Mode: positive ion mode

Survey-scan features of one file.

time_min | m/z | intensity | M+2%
18.01 | 218.867 | 1.0e1 | -
18.01 | 194.925 | 8.3e0 | -
18.02 | 304.894 | 4.1e1 | -
18.02 | 361.803 | 2.0e1 | -
18.02 | 103.957 | 1.1e1 | -
18.03 | 102.022 | 8.7e0 | -
18.04 | 127.457 | 1.3e1 | -
18.04 | 714.566 | 9.1e0 | -
18.04 | 208.421 | 9.1e0 | -
18.04 | 671.615 | 7.1e0 | -
18.05 | 285.901 | 2.2e1 | -
18.05 | 671.625 | 7.1e0 | -
18.06 | 131.974 | 2.4e1 | -
18.06 | 347.811 | 6.1e0 | -
18.07 | 259.893 | 4.9e1 | -
18.07 | 276.905 | 4.1e1 | -
18.07 | 318.802 | 3.3e1 | -
18.07 | 512.822 | 2.5e1 | -
18.07 | 464.730 | 7.1e0 | -
18.07 | 122.969 | 7.1e0 | -
18.07 | 786.509 | 6.1e0 | -
18.08 | 230.901 | 1.3e1 | -
18.08 | 471.790 | 6.1e0 | -
18.09 | 509.721 | 2.7e1 | -
18.09 | 406.795 | 2.3e1 | -
18.09 | 248.869 | 1.3e1 | -
18.09 | 180.987 | 9.6e0 | -
18.09 | 125.474 | 7.1e0 | -
18.09 | 110.960 | 6.1e0 | -
18.09 | 100.933 | 6.1e0 | -
18.10 | 185.990 | 4.0e1 | -
18.10 | 247.870 | 2.4e1 | -
18.10 | 277.924 | 9.6e0 | -
18.10 | 316.800 | 7.1e0 | -
18.10 | 359.801 | 5.4e0 | -
18.11 | 145.940 | 3.1e1 | -
18.11 | 305.903 | 2.5e1 | -
18.11 | 512.831 | 2.0e1 | -
18.11 | 136.467 | 1.9e1 | -
18.11 | 108.964 | 1.2e1 | -
18.11 | 146.984 | 1.0e1 | -
18.11 | 148.983 | 8.1e0 | -
18.11 | 148.476 | 8.0e0 | -
18.12 | 481.729 | 1.7e1 | -
18.12 | 146.961 | 9.9e0 | -
18.13 | 125.965 | 1.5e1 | -
18.13 | 140.998 | 1.3e1 | -
18.13 | 525.726 | 1.2e1 | -
18.13 | 112.524 | 7.1e0 | -
18.14 | 276.901 | 3.7e1 | -
18.14 | 218.870 | 1.3e1 | -
18.14 | 176.971 | 1.1e1 | -
18.14 | 185.918 | 7.1e0 | -
18.15 | 256.889 | 2.1e1 | -
18.15 | 131.975 | 1.7e1 | -
18.15 | 410.792 | 1.3e1 | -
18.15 | 289.890 | 1.1e1 | -
18.16 | 126.971 | 1.7e1 | -
18.16 | 481.743 | 1.5e1 | -
18.17 | 145.963 | 1.3e1 | -
18.17 | 270.898 | 8.1e0 | -
18.17 | 254.858 | 6.1e0 | -
18.18 | 143.961 | 4.0e1 | -
18.19 | 234.957 | 1.1e1 | -
18.19 | 107.074 | 6.1e0 | -
18.20 | 193.927 | 1.4e1 | -
18.20 | 306.881 | 9.1e0 | -
18.21 | 318.796 | 2.5e1 | -
18.21 | 235.876 | 1.6e1 | -
18.21 | 180.992 | 6.1e0 | -
18.21 | 102.093 | 1.0e1 | -
18.22 | 100.013 | 1.1e1 | -
18.23 | 247.874 | 2.3e1 | -
18.24 | 294.874 | 5.1e0 | -
18.25 | 187.967 | 9.1e0 | -
18.26 | 241.887 | 2.1e1 | -
18.26 | 218.867 | 1.2e1 | -
18.26 | 149.952 | 1.1e1 | -
18.26 | 409.772 | 9.6e0 | -
18.27 | 185.990 | 2.0e1 | -
18.27 | 144.991 | 7.1e0 | -
18.28 | 304.889 | 2.0e1 | -
18.28 | 118.943 | 1.1e1 | -
18.29 | 186.963 | 4.7e1 | -
18.29 | 193.931 | 1.1e1 | -
18.29 | 151.956 | 8.1e0 | -
18.29 | 102.015 | 7.1e0 | -
18.30 | 276.906 | 1.8e1 | -
18.30 | 201.016 | 1.7e1 | -
18.30 | 103.966 | 6.1e0 | -
18.31 | 154.970 | 1.7e1 | -
18.31 | 275.895 | 1.7e1 | -
18.31 | 137.965 | 1.0e1 | -
18.31 | 129.961 | 6.1e0 | -
18.32 | 131.975 | 1.1e1 | -
18.34 | 117.937 | 2.1e1 | -
18.34 | 244.874 | 1.3e1 | -
18.34 | 334.886 | 6.7e0 | -
18.34 | 310.857 | 6.1e0 | -
18.37 | 118.947 | 2.5e1 | -
18.38 | 408.789 | 3.0e1 | -
18.38 | 287.902 | 2.9e1 | -
18.38 | 304.893 | 2.0e1 | -
18.38 | 137.974 | 1.4e1 | -
18.38 | 146.940 | 9.7e0 | -
18.41 | 102.093 | 1.2e1 | -
18.41 | 248.857 | 5.1e0 | -
18.42 | 156.967 | 8.8e0 | -
18.43 | 124.966 | 8.1e0 | -
18.44 | 112.958 | 9.1e0 | -
18.44 | 149.953 | 8.1e0 | -
18.46 | 128.954 | 4.5e1 | -
18.47 | 137.965 | 8.1e0 | -
18.48 | 126.958 | 6.2e0 | -
18.48 | 146.945 | 1.3e1 | -
18.48 | 131.975 | 1.1e1 | -
18.49 | 287.886 | 1.8e1 | -
18.50 | 408.797 | 1.8e1 | -
18.51 | 263.867 | 3.0e1 | -
18.52 | 143.964 | 4.2e1 | -
18.52 | 135.950 | 1.6e1 | -
18.52 | 184.982 | 1.0e1 | -
18.53 | 107.953 | 1.0e1 | -
18.53 | 338.867 | 6.3e0 | -
18.54 | 102.093 | 1.6e1 | -
18.54 | 241.894 | 1.3e1 | -
18.54 | 125.968 | 9.1e0 | -
18.54 | 101.971 | 5.5e0 | -
18.54 | 128.956 | 4.2e1 | -
18.54 | 276.908 | 1.1e1 | -
18.54 | 116.949 | 6.1e0 | -
18.54 | 110.017 | 6.0e0 | -
18.55 | 363.805 | 1.4e1 | -
18.56 | 155.004 | 4.1e1 | -
18.56 | 187.962 | 6.1e0 | -
18.57 | 117.938 | 2.5e1 | -
18.60 | 159.972 | 3.1e1 | -
18.60 | 144.957 | 7.4e0 | -
18.61 | 155.008 | 3.4e1 | -
18.61 | 263.879 | 1.4e1 | -
18.61 | 131.936 | 8.5e0 | -
18.63 | 128.952 | 2.9e1 | -
18.65 | 130.971 | 4.4e1 | -
18.65 | 143.963 | 3.8e1 | -
18.67 | 185.988 | 1.7e1 | -
18.67 | 114.075 | 7.1e0 | -
18.68 | 118.946 | 4.9e1 | -
18.69 | 145.933 | 3.2e1 | -
18.70 | 135.949 | 1.9e1 | -
18.70 | 201.011 | 1.7e1 | -
18.70 | 114.968 | 1.6e1 | -
18.70 | 117.942 | 2.6e1 | -
18.71 | 258.892 | 2.7e1 | -
18.71 | 112.964 | 1.2e1 | -
18.71 | 261.873 | 6.3e0 | -
18.72 | 111.976 | 1.3e1 | -
18.72 | 453.797 | 8.1e0 | -
18.73 | 142.964 | 3.3e1 | -
18.73 | 100.934 | 1.6e1 | -
18.73 | 130.008 | 5.2e0 | -
18.74 | 159.971 | 2.4e1 | -
18.74 | 236.941 | 7.5e0 | -
18.78 | 156.965 | 7.1e0 | -
18.79 | 139.967 | 2.9e1 | -
18.80 | 163.939 | 1.3e1 | -
18.82 | 155.009 | 2.5e1 | -
18.82 | 137.975 | 9.1e0 | -
18.83 | 139.971 | 2.5e1 | -
18.84 | 186.961 | 2.3e1 | -
18.86 | 159.966 | 2.1e1 | -
18.86 | 144.965 | 8.1e0 | -
18.86 | 184.981 | 6.1e0 | -
18.87 | 406.786 | 6.1e0 | -
18.87 | 143.963 | 3.5e1 | -
18.87 | 117.938 | 3.3e1 | -
18.88 | 128.956 | 2.8e1 | -
18.88 | 102.091 | 2.0e1 | -
18.88 | 163.940 | 1.4e1 | -
18.88 | 107.951 | 1.2e1 | -
18.90 | 182.985 | 1.3e1 | -
18.90 | 107.957 | 1.2e1 | -
18.92 | 195.920 | 6.1e0 | -
18.92 | 287.902 | 6.1e0 | -
18.93 | 142.968 | 2.9e1 | -
18.93 | 155.006 | 2.8e1 | -
18.94 | 116.956 | 8.1e0 | -
18.95 | 154.967 | 9.4e0 | -
18.95 | 112.968 | 7.1e0 | -
18.97 | 100.970 | 6.1e0 | -
18.98 | 163.947 | 1.3e1 | -
18.98 | 141.004 | 5.3e0 | -
19.00 | 143.965 | 2.9e1 | -
19.03 | 130.970 | 2.6e1 | -
19.03 | 142.965 | 2.2e1 | -
19.03 | 186.958 | 1.6e1 | -
19.06 | 235.866 | 6.1e0 | -
19.07 | 139.970 | 2.3e1 | -
19.07 | 195.913 | 7.1e0 | -
19.09 | 220.042 | 7.9e0 | -
19.11 | 111.971 | 6.1e0 | -
19.13 | 223.067 | 5.1e0 | -
19.14 | 159.974 | 1.9e1 | -
19.14 | 135.947 | 3.0e1 | -
19.14 | 143.964 | 2.6e1 | -
19.17 | 139.966 | 2.0e1 | -
19.18 | 186.955 | 1.8e1 | -
19.18 | 144.963 | 1.2e1 | -
19.19 | 155.004 | 1.7e1 | -
19.19 | 220.050 | 6.1e0 | -
19.20 | 128.955 | 2.7e1 | -
19.20 | 281.054 | 7.1e0 | -
19.21 | 163.944 | 1.9e1 | -
19.21 | 102.095 | 1.6e1 | -
19.24 | 117.938 | 3.4e1 | -
19.24 | 160.990 | 1.3e1 | -
19.24 | 149.956 | 1.0e1 | -
19.25 | 140.954 | 7.1e0 | -
19.27 | 158.965 | 4.6e1 | -
19.27 | 155.004 | 1.9e1 | -
19.29 | 128.957 | 2.4e1 | -
19.29 | 151.961 | 7.5e0 | -
19.31 | 186.958 | 2.0e1 | -
19.31 | 107.075 | 6.1e0 | -
19.32 | 130.971 | 2.4e1 | -
19.33 | 135.947 | 2.9e1 | -
19.33 | 139.971 | 1.9e1 | -
19.34 | 143.964 | 3.0e1 | -
19.34 | 159.970 | 1.2e1 | -
19.35 | 145.934 | 3.6e1 | -
19.36 | 114.979 | 1.2e1 | -
19.36 | 100.938 | 1.1e1 | -
19.37 | 149.956 | 6.1e0 | -
19.39 | 106.994 | 6.1e0 | -
19.40 | 186.962 | 1.8e1 | -
19.42 | 158.968 | 4.7e1 | -
19.42 | 130.968 | 1.8e1 | -
19.44 | 185.984 | 1.1e1 | -
19.45 | 107.951 | 1.3e1 | -
19.46 | 159.974 | 1.6e1 | -
19.46 | 223.070 | 5.1e0 | -
